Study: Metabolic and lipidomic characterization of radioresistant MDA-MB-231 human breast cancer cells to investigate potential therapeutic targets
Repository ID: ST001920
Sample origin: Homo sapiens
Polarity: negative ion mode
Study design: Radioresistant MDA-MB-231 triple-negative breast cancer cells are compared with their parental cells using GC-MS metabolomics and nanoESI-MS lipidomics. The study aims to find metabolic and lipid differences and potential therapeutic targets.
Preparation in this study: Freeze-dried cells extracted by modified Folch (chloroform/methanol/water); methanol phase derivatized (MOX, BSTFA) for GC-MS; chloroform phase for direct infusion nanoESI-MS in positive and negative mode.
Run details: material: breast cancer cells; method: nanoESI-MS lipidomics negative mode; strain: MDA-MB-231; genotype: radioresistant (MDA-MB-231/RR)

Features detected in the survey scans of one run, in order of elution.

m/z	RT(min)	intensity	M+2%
509.4	1.30	3.3e3	-
510.1	1.30	3.0e3	-
568.3	1.31	6.9e3	-
863.6	1.31	4.3e3	-
549.7	1.31	3.9e3	-
749.6	1.31	3.4e3	-
582.4	1.31	5.9e3	-
560.0	1.31	4.8e3	-
580.1	1.31	4.7e3	-
1012.5	1.31	3.1e3	-
629.8	1.31	2.9e3	-
536.3	1.31	5.8e3	-
567.5	1.31	4.6e3	-
552.2	1.31	4.2e3	-
630.9	1.31	4.1e3	-
861.5	1.31	3.4e3	-
590.6	1.31	3.4e3	-
615.3	1.31	4.7e3	-
1014.4	1.31	3.1e3	-
628.0	1.31	3.0e3	-
558.8	1.32	7.1e3	-
758.1	1.32	5.0e3	-
761.5	1.32	4.6e3	-
576.1	1.32	4.9e3	-
611.5	1.32	4.7e3	-
1060.4	1.32	3.3e3	-
632.3	1.32	4.3e3	-
550.2	1.32	4.3e3	-
559.9	1.32	4.1e3	-
791.3	1.32	3.5e3	-
721.4	1.32	3.2e3	-
761.1	1.32	6.1e3	-
567.0	1.32	5.9e3	-
887.6	1.32	5.2e3	-
534.5	1.32	4.8e3	-
1066.7	1.32	4.1e3	-
819.5	1.32	3.9e3	-
761.4	1.33	5.7e3	-
592.2	1.33	5.5e3	-
819.4	1.33	4.3e3	-
766.6	1.33	3.4e3	-
618.1	1.33	3.4e3	-
1060.6	1.33	3.1e3	-
1086.5	1.33	3.1e3	-
747.7	1.33	6.7e3	-
590.3	1.33	6.0e3	-
566.7	1.33	4.5e3	-
806.5	1.33	4.3e3	-
1041.3	1.33	3.7e3	-
831.7	1.33	3.5e3	-
579.5	1.33	3.4e3	-
639.5	1.33	3.1e3	-
777.4	1.33	3.0e3	-
641.0	1.33	2.9e3	-
539.1	1.33	6.8e3	-
790.6	1.33	3.9e3	-
640.3	1.33	3.6e3	-
634.0	1.33	3.6e3	-
1030.8	1.33	3.2e3	-
575.5	1.33	3.1e3	-
816.3	1.33	3.0e3	-
1069.4	1.33	2.9e3	-
805.0	1.33	2.9e3	-
557.1	1.33	5.2e3	-
597.8	1.33	3.9e3	-
832.8	1.33	3.3e3	-
764.4	1.33	3.1e3	-
509.6	1.33	2.9e3	-
790.5	1.33	4.6e3	-
631.9	1.33	4.4e3	-
634.9	1.33	3.3e3	-
626.2	1.33	3.3e3	-
837.3	1.33	3.2e3	-
784.0	1.34	5.1e3	-
577.5	1.34	3.9e3	-
1062.3	1.34	3.5e3	-
607.1	1.34	7.1e3	-
719.5	1.34	4.6e3	-
818.6	1.34	4.5e3	-
592.0	1.34	5.7e3	-
630.1	1.34	3.8e3	-
550.6	1.34	3.2e3	-
625.1	1.34	3.0e3	-
599.0	1.34	2.8e3	-
640.0	1.34	3.9e3	-
600.3	1.34	3.9e3	-
772.6	1.34	2.9e3	-
595.2	1.35	6.0e3	-
600.0	1.35	4.6e3	-
595.7	1.35	4.6e3	-
784.9	1.35	4.5e3	-
591.1	1.35	4.4e3	-
722.6	1.35	3.8e3	-
861.5	1.35	3.5e3	-
835.7	1.35	3.5e3	-
719.8	1.35	3.4e3	-
832.3	1.35	3.3e3	-
641.3	1.35	3.2e3	-
816.4	1.35	3.0e3	-
635.9	1.35	2.9e3	-
